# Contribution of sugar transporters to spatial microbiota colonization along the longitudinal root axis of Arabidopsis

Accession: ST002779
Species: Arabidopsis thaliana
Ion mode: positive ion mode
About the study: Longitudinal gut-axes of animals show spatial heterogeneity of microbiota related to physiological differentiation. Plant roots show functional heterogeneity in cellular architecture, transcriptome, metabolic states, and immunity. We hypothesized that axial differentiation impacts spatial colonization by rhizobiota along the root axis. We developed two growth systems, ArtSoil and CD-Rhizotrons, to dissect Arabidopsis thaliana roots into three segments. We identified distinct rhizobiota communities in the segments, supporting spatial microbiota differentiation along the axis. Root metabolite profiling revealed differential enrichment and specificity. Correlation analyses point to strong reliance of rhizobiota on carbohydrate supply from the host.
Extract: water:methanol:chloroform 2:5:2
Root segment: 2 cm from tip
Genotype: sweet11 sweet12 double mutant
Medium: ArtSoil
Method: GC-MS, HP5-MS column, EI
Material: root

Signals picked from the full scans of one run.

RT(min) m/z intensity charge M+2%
15.63 90.0 2.4e3 - -
15.63 219.1 2.1e3 - -
15.63 163.0 1.9e3 - -
15.63 94.1 1.7e3 - -
15.63 158.0 1.5e3 - -
15.64 89.0 1.3e4 - -
15.64 109.1 1.2e4 - -
15.64 299.2 1.2e4 1 11
15.64 188.1 1.1e4 - -
15.64 227.1 1.1e4 1 -
15.64 70.1 9.4e3 - -
15.64 215.1 9.3e3 - -
15.64 173.1 9.1e3 - -
15.64 213.1 8.3e3 1 -
15.64 241.1 7.7e3 1 -
15.64 135.1 7.5e3 1 28
15.64 199.1 7.3e3 1 -
15.64 101.0 6.4e3 - -
15.64 121.1 6.3e3 - -
15.64 195.1 6.2e3 - -
15.64 115.1 6.0e3 - -
15.64 125.1 5.8e3 - -
15.64 327.2 5.7e3 - -
15.64 107.0 5.4e3 - -
15.64 82.1 5.1e3 - -
15.64 68.0 5.1e3 - -
15.64 154.1 5.0e3 - -
15.64 126.1 4.9e3 - -
15.64 255.2 4.9e3 1 -
15.64 86.1 4.4e3 - -
15.64 91.0 4.3e3 - -
15.64 311.2 4.1e3 - -
15.64 209.1 3.4e3 - -
15.64 140.0 3.2e3 - -
15.64 113.0 3.1e3 - -
15.64 155.0 2.9e3 - -
15.64 189.0 2.7e3 - -
15.64 80.1 2.7e3 - -
15.64 141.0 2.4e3 - -
15.64 238.1 2.4e3 - -
15.64 167.1 2.4e3 - -
15.64 100.0 2.3e3 - -
15.64 181.1 2.1e3 - -
15.64 297.2 2.0e3 1 -
15.64 196.1 1.9e3 - -
15.64 142.0 1.7e3 - -
15.64 210.0 1.6e3 - -
15.64 177.1 1.4e3 - -
15.64 124.0 1.4e3 - -
15.64 169.0 1.4e3 - -
15.64 110.1 3.1e3 - -
15.64 88.0 2.7e3 - -
15.64 168.1 2.6e3 - -
15.64 102.0 1.7e3 - -
15.70 282.1 7.7e3 1 11
15.70 238.1 3.8e3 1 -
15.70 169.1 2.6e3 - -
15.70 292.1 3.1e3 - -
15.70 205.1 2.3e3 - -
15.71 217.1 3.7e3 - -
15.71 333.1 3.4e3 1 -
15.71 319.1 2.7e3 1 -
15.71 305.1 2.7e3 - -
15.73 201.1 3.7e3 - -
15.74 234.0 2.5e3 1 -
15.74 204.0 3.0e3 - -
15.75 146.0 1.5e3 - -
15.75 335.1 2.3e3 1 -
15.75 219.1 1.9e3 - -
15.76 350.2 1.6e3 1 -
15.76 203.0 1.6e3 - -
15.88 221.0 2.9e3 1 21
15.88 146.1 1.4e3 - -
15.94 116.0 1.7e3 - -
15.94 374.1 1.5e3 - -
15.94 259.1 1.1e4 1 13
15.94 189.0 5.8e3 1 -
15.94 100.0 4.6e3 - -
15.94 101.0 1.9e3 - -
15.94 173.0 1.4e3 - -
15.94 359.1 2.1e3 1 26
16.00 129.0 2.4e3 - -
16.00 159.0 5.4e3 1 -
16.00 243.1 3.9e3 - -
16.00 258.1 1.1e4 - -
16.01 217.0 1.5e3 - -
16.02 186.9 2.6e3 - -
16.05 218.1 3.1e3 - -
16.05 308.1 1.5e3 - -
16.11 320.0 3.6e3 1 21
16.16 327.2 1.6e3 1 27
16.20 96.0 1.4e3 - -
16.24 243.0 1.5e3 - -
16.24 129.0 6.9e3 - -
16.24 291.1 3.4e3 - -
16.24 292.1 1.4e3 - -
16.24 204.1 1.1e4 - -
16.24 433.2 5.8e3 1 19
16.24 367.1 5.8e3 1 -
16.24 293.1 2.4e3 1 -
16.24 189.0 1.8e3 - -
16.25 320.1 5.9e3 1 11
16.25 103.0 5.6e3 1 -
16.25 393.2 2.9e3 - -
16.25 507.2 2.4e3 1 -
16.25 143.0 1.7e3 - -
16.25 304.1 1.4e3 - -
16.25 432.2 6.8e3 - -
16.25 130.0 1.8e3 - -
16.25 394.1 1.5e3 - -
16.25 419.1 1.7e3 - -
16.26 193.0 4.3e3 1 -
16.26 206.0 2.8e3 - -
16.26 134.0 2.1e3 - -
16.26 117.0 4.1e3 - -
16.26 162.9 1.5e3 - -
16.26 205.0 9.5e3 - -
16.26 133.0 8.6e3 - -
16.26 535.0 7.7e3 1 -
16.26 537.0 3.5e3 1 16
16.26 518.9 3.3e3 1 -
16.26 250.9 3.2e3 - -
16.26 252.9 2.1e3 1 -
16.26 285.0 2.0e3 1 -
16.26 177.0 1.8e3 - -
16.26 487.1 1.8e3 1 -
16.26 161.0 1.5e3 - -
16.27 461.0 1.1e4 1 -
16.27 505.1 1.1e4 1 -
16.27 399.0 1.1e4 1 -
16.27 369.1 7.9e3 - -
16.27 339.0 7.1e3 1 -
16.27 489.1 7.1e3 1 -
16.27 577.2 6.8e3 1 -
16.27 279.0 6.4e3 - -
16.27 145.0 6.3e3 - -
16.27 475.0 5.9e3 1 -
16.27 384.9 4.9e3 1 -
16.27 459.0 4.5e3 1 -
16.27 249.0 3.7e3 - -
16.27 463.0 3.7e3 1 14
16.27 533.0 3.5e3 - -
16.27 579.2 2.9e3 1 21
16.27 491.1 2.9e3 1 13
16.27 473.0 2.8e3 1 -
16.27 87.0 2.8e3 - -
16.27 323.0 2.6e3 1 -
16.27 280.1 2.6e3 - -
16.27 96.0 2.5e3 - -
16.27 371.0 2.1e3 1 22
16.27 132.0 2.0e3 - -
16.27 477.0 1.9e3 1 14
16.27 386.9 1.7e3 - -
16.27 119.0 1.7e3 - -
16.27 456.9 1.7e3 1 -
16.27 235.0 1.4e3 1 -
16.27 370.1 3.3e3 - -
16.27 382.9 2.7e3 1 -
16.27 413.1 2.5e3 1 -
16.27 534.1 2.0e3 - -
16.27 353.0 1.7e3 - -
16.27 549.1 1.7e3 1 -
16.28 131.0 1.2e4 - -
16.36 145.1 2.0e3 - -
16.36 117.0 5.0e3 1 -
16.36 327.2 4.9e3 1 -
16.36 129.0 2.5e3 - -
16.36 132.0 3.0e3 - -
16.38 221.1 4.4e3 - -
16.41 361.1 3.0e3 1 15
16.41 217.1 2.9e3 - -
16.43 319.1 4.3e3 - -
16.44 97.0 2.1e3 - -
16.44 103.0 2.9e3 - -
16.44 205.0 2.9e3 - -
16.44 327.3 1.3e4 1 9
16.44 83.0 1.5e3 - -
16.50 316.1 1.6e3 1 18
16.56 221.1 7.3e3 1 15
16.56 295.1 1.7e3 1 28
16.59 247.1 1.4e3 - -
16.59 157.1 6.9e3 1 9
16.59 139.1 3.2e3 1 -
16.59 111.0 2.2e3 1 -
16.59 83.0 2.0e3 - -
16.60 126.1 4.8e3 - -
16.60 97.0 3.0e3 - -
16.60 155.0 2.7e3 - -
16.60 229.1 1.8e3 - -
16.60 125.0 1.6e3 - -
16.60 143.0 1.4e3 - -
16.65 319.1 1.6e3 - -
16.65 257.2 2.4e3 1 -
16.65 129.0 1.7e3 - -
16.68 283.0 1.5e3 - -
16.68 281.0 7.1e3 - -
16.68 295.1 7.9e3 1 22
16.68 369.1 5.2e3 1 29
16.68 355.1 2.7e3 - -
16.68 266.9 1.4e3 - -
16.69 282.0 2.4e3 - -
16.69 341.0 1.7e3 - -
16.69 117.0 2.4e3 - -
16.70 126.1 7.2e3 - -
16.70 155.1 5.4e3 - -
16.70 111.1 3.1e3 - -
16.70 231.1 1.7e3 - -
16.70 247.1 1.7e3 - -
16.70 215.1 1.5e3 - -
16.70 108.0 1.5e3 - -
16.70 157.1 9.9e3 1 9
16.70 139.1 6.2e3 1 15
16.70 97.0 4.3e3 - -
16.70 83.0 3.0e3 - -
16.70 143.0 1.9e3 - -
16.70 213.1 1.7e3 1 -
16.70 229.1 3.0e3 - -
16.70 201.1 1.9e3 - -
16.70 125.0 1.7e3 - -
16.70 401.0 1.5e3 - -
16.78 355.0 1.6e3 - -
16.78 369.1 1.5e3 - -
16.78 221.1 9.5e3 1 20
16.79 295.1 2.6e3 - -
16.79 341.0 1.9e3 1 -
16.85 315.2 1.9e3 - -
16.86 157.1 7.8e3 1 -
16.86 139.0 2.7e3 - -
16.86 68.0 2.3e3 - -
16.86 111.0 2.2e3 - -
16.86 136.1 2.0e3 - -
16.86 123.0 2.0e3 - -
16.86 122.1 1.7e3 - -
16.86 201.1 1.7e3 - -
16.86 97.0 4.0e3 - -
16.86 150.0 3.3e3 - -
16.86 82.1 3.3e3 - -
16.86 229.1 3.1e3 - -
16.86 155.0 3.1e3 - -
16.86 110.1 2.6e3 - -
16.86 94.1 2.4e3 - -
16.86 178.0 2.1e3 - -
16.86 164.0 1.7e3 - -
16.86 220.2 1.6e3 - -
16.86 124.0 1.4e3 - -
16.87 337.2 7.6e3 1 -
16.87 262.2 4.2e3 1 -
16.87 83.0 3.7e3 - -
16.87 109.1 3.4e3 - -
16.87 231.1 1.4e3 - -
16.89 96.0 4.8e3 - -
16.89 222.1 2.5e3 - -
16.89 98.0 2.3e3 - -
16.89 339.3 1.2e4 1 -
16.89 117.0 1.1e4 1 -
16.89 129.0 9.1e3 - -
16.89 145.0 5.6e3 - -
16.89 132.0 3.1e3 - -
16.89 84.0 2.5e3 - -
16.89 264.2 2.4e3 - -
16.89 199.1 2.0e3 - -
16.89 185.0 1.9e3 - -
16.89 116.0 1.6e3 - -
16.90 180.1 2.2e3 - -
16.91 130.0 2.6e3 - -
16.91 160.1 2.5e3 - -
16.91 150.0 2.0e3 - -
16.92 93.0 8.0e3 - -
16.92 108.1 7.3e3 - -
16.92 80.1 5.8e3 - -
16.92 121.1 4.5e3 - -
16.92 135.0 4.2e3 - -
16.92 94.0 4.0e3 - -
16.92 105.0 3.1e3 - -
16.92 173.1 2.3e3 - -
16.92 146.0 1.7e3 - -
16.92 106.0 1.5e3 - -
16.92 95.0 8.9e3 - -
16.92 67.0 7.2e3 - -
16.92 81.1 6.0e3 - -
16.92 335.2 5.3e3 1 -
16.92 107.0 5.1e3 - -
16.92 91.0 4.8e3 - -
16.92 119.0 3.6e3 - -
16.92 122.0 3.3e3 - -
16.92 163.1 2.4e3 - -
16.92 136.0 2.4e3 - -
16.92 92.0 1.7e3 - -
16.92 350.2 1.4e3 1 -
16.93 101.0 1.4e3 - -
16.93 143.0 1.5e3 - -
16.93 218.0 1.4e3 - -
16.94 339.3 7.7e3 1 -
16.94 180.1 1.4e3 - -
16.96 364.1 1.5e3 - -
16.97 217.1 3.5e3 - -
16.97 333.1 8.9e3 1 20
16.99 282.0 1.6e3 - -
16.99 221.1 9.2e3 1 17
16.99 326.9 1.4e3 - -
16.99 372.2 3.4e3 1 17
16.99 355.0 1.9e3 1 -
17.00 171.1 1.8e3 - -
17.05 219.1 1.4e3 - -
17.06 99.1 1.1e4 - -
17.06 223.2 6.2e3 - -
17.06 103.0 3.2e3 - -
17.06 230.1 3.2e3 - -
17.06 88.0 2.4e3 - -
17.06 196.1 1.6e3 - -
17.06 85.1 1.3e4 - -
17.06 241.1 1.3e4 - -
17.06 105.0 1.2e4 - -
17.06 61.0 1.2e4 1 8
17.06 89.0 1.2e4 - -
17.06 327.3 1.1e4 1 11
17.06 188.1 1.1e4 - -
17.06 70.1 1.0e4 - -
17.06 112.1 9.9e3 - -
17.06 255.2 9.4e3 1 -
17.06 135.1 9.0e3 1 27
17.06 229.1 8.9e3 - -
17.06 173.1 8.5e3 - -
17.06 199.1 8.2e3 1 -
17.06 93.1 7.9e3 - -
17.06 311.2 7.5e3 1 -
17.06 121.1 7.4e3 - -
17.06 157.0 7.0e3 - -
17.06 154.1 6.9e3 - -
17.06 96.1 6.8e3 - -
17.06 355.3 6.7e3 - -
17.06 125.1 6.6e3 - -
17.06 285.2 6.5e3 - -
17.06 107.0 6.4e3 - -
17.06 213.1 6.3e3 1 -
17.06 283.2 6.3e3 1 -
17.06 115.1 6.2e3 - -
17.06 68.1 5.9e3 - -
17.06 174.1 5.9e3 - -
17.06 82.0 5.5e3 - -
17.06 269.2 5.5e3 - -
17.06 91.0 4.7e3 - -
17.06 339.2 4.6e3 - -
17.06 300.2 4.5e3 - -
17.06 86.0 4.1e3 - -
17.06 87.0 4.1e3 - -
17.06 210.2 3.9e3 - -
17.06 168.1 3.6e3 - -
17.06 110.1 3.6e3 - -
17.06 155.0 3.6e3 - -
17.06 126.0 3.6e3 - -
17.06 139.1 3.5e3 - -
17.06 189.1 3.4e3 - -
17.06 140.1 3.1e3 - -
17.06 80.1 3.0e3 - -
17.06 167.1 3.0e3 - -
17.06 153.1 2.7e3 - -
17.06 181.1 2.7e3 - -
17.06 266.2 2.4e3 - -
17.06 224.2 2.4e3 - -
17.06 141.0 2.3e3 - -
17.06 237.2 2.2e3 - -
17.06 90.0 2.2e3 - -
17.06 286.2 2.2e3 1 18
17.06 325.2 2.1e3 1 -
17.06 100.0 2.0e3 - -
17.06 124.0 2.0e3 - -
17.06 94.0 1.9e3 - -
17.06 158.0 1.8e3 - -
17.06 195.1 1.7e3 - -
17.06 101.9 1.7e3 - -
17.06 265.1 1.6e3 - -
17.06 267.1 1.5e3 - -
17.06 247.1 1.5e3 - -
17.06 175.0 1.5e3 - -
17.06 150.0 1.4e3 - -
17.06 101.0 6.3e3 - -
17.06 123.1 5.1e3 - -
17.06 113.1 3.7e3 - -
17.06 106.0 2.0e3 - -
17.06 163.0 1.9e3 - -
17.06 114.1 1.7e3 - -
17.06 151.0 1.6e3 - -
17.06 169.1 1.6e3 - -
17.06 177.0 1.5e3 - -
17.08 331.1 1.5e3 - -
17.09 225.0 1.6e3 - -
17.09 211.0 9.9e3 1 -
17.09 270.0 3.1e3 - -
17.10 227.0 1.2e4 1 -
17.10 315.1 9.2e3 1 27
17.10 191.0 6.7e3 1 -
17.10 422.1 3.9e3 1 22
17.10 217.1 3.5e3 - -
17.10 398.1 3.4e3 1 20
17.10 204.0 2.9e3 - -
17.10 318.1 2.5e3 - -
17.10 239.0 2.4e3 - -
17.10 305.1 2.2e3 - -
17.10 345.1 2.2e3 - -
